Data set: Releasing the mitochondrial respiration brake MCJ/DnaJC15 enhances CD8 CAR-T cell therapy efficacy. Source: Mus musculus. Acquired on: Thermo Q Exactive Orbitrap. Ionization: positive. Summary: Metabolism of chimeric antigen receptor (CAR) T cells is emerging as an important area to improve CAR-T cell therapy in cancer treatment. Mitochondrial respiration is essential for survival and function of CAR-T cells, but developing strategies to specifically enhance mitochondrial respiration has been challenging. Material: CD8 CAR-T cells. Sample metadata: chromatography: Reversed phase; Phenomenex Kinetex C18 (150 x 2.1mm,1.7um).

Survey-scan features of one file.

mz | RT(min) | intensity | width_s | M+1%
157.999 | 1.47 | 3.8e4 | 16 | -
237.087 | 1.47 | 7.5e4 | 3 | -
241.216 | 1.49 | 5.1e4 | 63 | -
104.542 | 1.49 | 4.2e4 | 39 | -
99.034 | 1.50 | 3.9e4 | 9 | -
158.006 | 1.51 | 7.6e4 | 2 | -
91.028 | 1.53 | 1.8e5 | 16 | -
344.215 | 1.53 | 5.9e4 | 64 | -
158.008 | 1.54 | 3.8e4 | 4 | -
110.522 | 1.57 | 7.9e4 | 8 | -
112.520 | 1.57 | 3.7e4 | 3 | -
342.131 | 1.59 | 4.1e4 | 4 | -
254.949 | 1.61 | 5.1e4 | 49 | -
202.078 | 1.61 | 8.0e5 | 10 | -
100.076 | 1.61 | 2.3e5 | 46 | -
83.039 | 1.61 | 4.3e4 | 13 | -
176.972 | 1.62 | 3.8e5 | 50 | -
236.939 | 1.65 | 1.4e5 | 49 | -
234.079 | 1.65 | 2.5e5 | 4 | 10
100.510 | 1.66 | 4.4e5 | 28 | -
303.884 | 1.66 | 8.1e4 | 19 | -
227.983 | 1.66 | 5.9e4 | 46 | -
143.034 | 1.66 | 4.3e4 | 50 | -
204.089 | 1.66 | 3.7e4 | 14 | -
204.967 | 1.68 | 8.8e4 | 36 | -
187.960 | 1.69 | 4.8e4 | 39 | -
112.520 | 1.69 | 4.6e4 | 2 | -
212.149 | 1.69 | 3.9e4 | 2 | -
195.123 | 1.69 | 1.1e6 | 2 | 8
240.181 | 1.69 | 2.1e5 | 2 | 11
194.118 | 1.69 | 1.9e5 | 2 | -
275.889 | 1.69 | 4.2e4 | 31 | -
340.116 | 1.70 | 1.9e5 | 2 | 18
149.956 | 1.70 | 8.4e4 | 12 | -
210.112 | 1.70 | 7.3e4 | 2 | -
100.510 | 1.71 | 5.5e5 | 4 | -
220.118 | 1.71 | 5.2e5 | 2 | 10
549.078 | 1.71 | 2.1e5 | 1 | -
242.100 | 1.71 | 7.4e4 | 2 | -
203.139 | 1.71 | 7.1e4 | 2 | -
231.084 | 1.71 | 5.2e4 | 2 | -
312.132 | 1.71 | 3.9e5 | 1 | 54
206.139 | 1.71 | 2.5e5 | 2 | -
228.121 | 1.71 | 1.2e5 | 2 | -
436.139 | 1.71 | 9.8e4 | 1 | -
173.078 | 1.71 | 6.2e4 | 2 | -
384.115 | 1.71 | 4.8e4 | 1 | -
189.123 | 1.71 | 4.6e4 | 2 | -
233.150 | 1.71 | 4.2e4 | 1 | -
382.217 | 1.72 | 1.7e5 | 1 | 62
200.603 | 1.72 | 1.1e5 | 1 | -
280.157 | 1.72 | 7.7e4 | 1 | -
187.094 | 1.72 | 6.7e4 | 2 | -
396.544 | 1.72 | 1.5e5 | 1 | -
697.995 | 1.72 | 5.0e4 | 1 | -
426.152 | 1.72 | 4.0e4 | 1 | -
325.089 | 1.73 | 1.4e5 | 1 | -
243.183 | 1.73 | 9.4e4 | 1 | -
342.131 | 1.73 | 6.7e5 | 1 | 13
830.756 | 1.73 | 2.3e5 | 2 | -
358.126 | 1.73 | 1.9e5 | 1 | -
247.129 | 1.73 | 1.3e5 | 1 | -
398.121 | 1.73 | 4.5e4 | 2 | -
828.424 | 1.74 | 1.1e6 | 1 | -
710.365 | 1.74 | 1.0e6 | 1 | -
621.570 | 1.74 | 5.7e5 | 1 | -
621.194 | 1.74 | 5.6e5 | 1 | 59
710.508 | 1.74 | 5.2e5 | 1 | -
712.077 | 1.74 | 2.9e5 | 1 | -
712.363 | 1.74 | 2.8e5 | 2 | -
621.069 | 1.74 | 2.7e5 | 1 | -
712.220 | 1.74 | 2.6e5 | 2 | -
830.589 | 1.74 | 1.8e5 | 2 | 118
831.090 | 1.74 | 1.6e5 | 2 | -
78.882 | 1.74 | 1.1e5 | 1 | -
711.934 | 1.74 | 1.1e5 | 2 | 40
78.898 | 1.74 | 1.0e5 | 1 | -
446.552 | 1.74 | 8.5e4 | 1 | -
830.422 | 1.74 | 8.3e4 | 1 | 84
623.193 | 1.74 | 8.2e4 | 2 | 60
78.866 | 1.74 | 7.9e4 | 1 | -
92.029 | 1.74 | 7.2e4 | 1 | -
623.569 | 1.74 | 6.9e4 | 2 | -
91.992 | 1.74 | 5.7e4 | 1 | -
439.676 | 1.74 | 5.6e4 | 1 | -
621.444 | 1.74 | 7.2e5 | 1 | -
621.319 | 1.74 | 6.8e5 | 1 | -
709.649 | 1.74 | 6.3e5 | 1 | 38
827.756 | 1.74 | 4.6e5 | 1 | 82
417.549 | 1.74 | 4.6e5 | 1 | -
712.507 | 1.74 | 2.1e5 | 2 | -
232.154 | 1.74 | 1.9e5 | 2 | -
621.820 | 1.74 | 1.6e5 | 1 | -
712.650 | 1.74 | 1.4e5 | 1 | -
823.597 | 1.74 | 1.2e5 | 1 | 77
418.051 | 1.74 | 1.1e5 | 1 | -
623.443 | 1.74 | 1.0e5 | 2 | -
623.319 | 1.74 | 9.8e4 | 2 | -
82.022 | 1.74 | 9.2e4 | 6 | -
823.429 | 1.74 | 9.0e4 | 1 | 145
110.522 | 1.74 | 8.9e4 | 3 | -
712.793 | 1.74 | 8.3e4 | 2 | -
706.513 | 1.74 | 7.2e4 | 1 | -
92.011 | 1.74 | 7.1e4 | 1 | -
617.823 | 1.74 | 6.7e4 | 1 | 58
618.199 | 1.74 | 5.8e4 | 1 | -
836.742 | 1.74 | 3.7e4 | 1 | 108
706.084 | 1.75 | 2.1e5 | 1 | -
706.227 | 1.75 | 2.0e5 | 1 | -
705.940 | 1.75 | 1.4e5 | 2 | -
706.370 | 1.75 | 1.4e5 | 1 | -
396.142 | 1.75 | 1.3e5 | 3 | -
618.074 | 1.75 | 1.3e5 | 1 | -
617.948 | 1.75 | 8.5e4 | 1 | -
208.133 | 1.75 | 6.7e4 | 1 | -
382.126 | 1.75 | 5.6e4 | 2 | -
299.126 | 1.75 | 5.5e4 | 1 | -
398.158 | 1.75 | 2.6e5 | 2 | 15
477.933 | 1.75 | 2.6e5 | 1 | 74
201.073 | 1.75 | 2.5e5 | 1 | -
135.102 | 1.75 | 1.4e5 | 1 | -
117.091 | 1.75 | 1.4e5 | 1 | -
219.054 | 1.75 | 1.0e5 | 1 | -
152.128 | 1.75 | 9.4e4 | 1 | -
229.155 | 1.75 | 9.3e4 | 2 | -
382.162 | 1.75 | 7.9e4 | 1 | -
424.137 | 1.75 | 7.9e4 | 2 | -
429.234 | 1.75 | 7.8e4 | 1 | -
116.547 | 1.75 | 7.0e4 | 1 | -
298.097 | 1.75 | 5.5e4 | 1 | -
708.369 | 1.75 | 5.2e4 | 2 | -
128.055 | 1.75 | 5.0e4 | 1 | -
107.541 | 1.75 | 4.5e4 | 1 | -
137.041 | 1.75 | 4.2e4 | 1 | -
179.091 | 1.75 | 4.1e4 | 1 | -
334.161 | 1.75 | 3.8e4 | 1 | -
261.131 | 1.75 | 1.2e6 | 1 | 10
90.507 | 1.75 | 8.7e5 | 6 | -
256.175 | 1.75 | 4.4e5 | 1 | -
284.207 | 1.75 | 4.0e5 | 1 | -
384.178 | 1.75 | 1.5e5 | 1 | -
412.137 | 1.75 | 6.9e4 | 2 | -
442.147 | 1.75 | 6.0e4 | 1 | -
354.131 | 1.75 | 5.4e4 | 1 | -
146.118 | 1.75 | 4.7e4 | 1 | -
623.067 | 1.75 | 4.1e4 | 2 | -
248.095 | 1.76 | 2.1e5 | 1 | -
275.110 | 1.76 | 2.0e5 | 1 | -
562.299 | 1.76 | 1.5e5 | 1 | -
187.094 | 1.76 | 1.3e5 | 1 | -
203.091 | 1.76 | 9.4e4 | 1 | -
253.128 | 1.76 | 8.2e4 | 1 | -
243.084 | 1.76 | 7.9e4 | 2 | -
281.113 | 1.76 | 6.7e4 | 1 | -
270.155 | 1.76 | 5.0e4 | 1 | -
562.701 | 1.76 | 4.4e4 | 1 | -
231.170 | 1.76 | 3.0e5 | 1 | 9
231.120 | 1.76 | 1.6e5 | 3 | -
468.751 | 1.76 | 1.3e5 | 1 | 58
562.500 | 1.76 | 1.1e5 | 1 | -
440.204 | 1.76 | 1.0e5 | 1 | -
468.583 | 1.76 | 9.4e4 | 1 | 125
414.152 | 1.76 | 8.4e4 | 2 | -
438.152 | 1.76 | 8.3e4 | 2 | -
562.099 | 1.76 | 6.7e4 | 1 | -
454.184 | 1.76 | 6.3e4 | 1 | -
112.518 | 1.76 | 6.2e4 | 3 | -
229.104 | 1.76 | 4.9e4 | 1 | -
104.031 | 1.76 | 4.0e4 | 5 | -
129.055 | 1.76 | 3.7e4 | 2 | -
300.202 | 1.77 | 8.5e5 | 1 | 13
283.175 | 1.77 | 6.5e5 | 2 | 11
305.157 | 1.77 | 4.2e5 | 2 | -
275.142 | 1.77 | 3.2e5 | 2 | 15
410.157 | 1.77 | 1.4e5 | 1 | -
314.181 | 1.77 | 1.3e5 | 1 | -
328.233 | 1.77 | 1.1e5 | 1 | -
319.136 | 1.77 | 8.2e4 | 1 | -
320.207 | 1.77 | 8.1e4 | 1 | -
229.137 | 1.77 | 7.9e4 | 2 | -
356.147 | 1.77 | 7.6e4 | 1 | -
227.089 | 1.77 | 6.2e4 | 2 | -
78.999 | 1.77 | 4.2e4 | 3 | -
200.089 | 1.77 | 2.2e5 | 1 | -
370.126 | 1.77 | 1.1e5 | 1 | -
366.131 | 1.77 | 8.2e4 | 1 | -
466.184 | 1.77 | 7.0e4 | 3 | -
158.096 | 1.77 | 6.9e4 | 3 | -
452.168 | 1.77 | 5.6e4 | 2 | -
426.153 | 1.77 | 5.2e4 | 2 | -
297.154 | 1.77 | 4.6e4 | 1 | -
278.115 | 1.77 | 4.5e4 | 1 | -
120.526 | 1.77 | 4.4e4 | 4 | -
201.110 | 1.78 | 8.1e5 | 1 | 7
344.228 | 1.78 | 7.7e5 | 2 | 12
327.201 | 1.78 | 2.4e5 | 1 | -
349.183 | 1.78 | 1.9e5 | 1 | -
179.128 | 1.78 | 1.8e5 | 2 | -
267.120 | 1.78 | 1.2e5 | 6 | -
246.206 | 1.78 | 1.0e5 | 2 | -
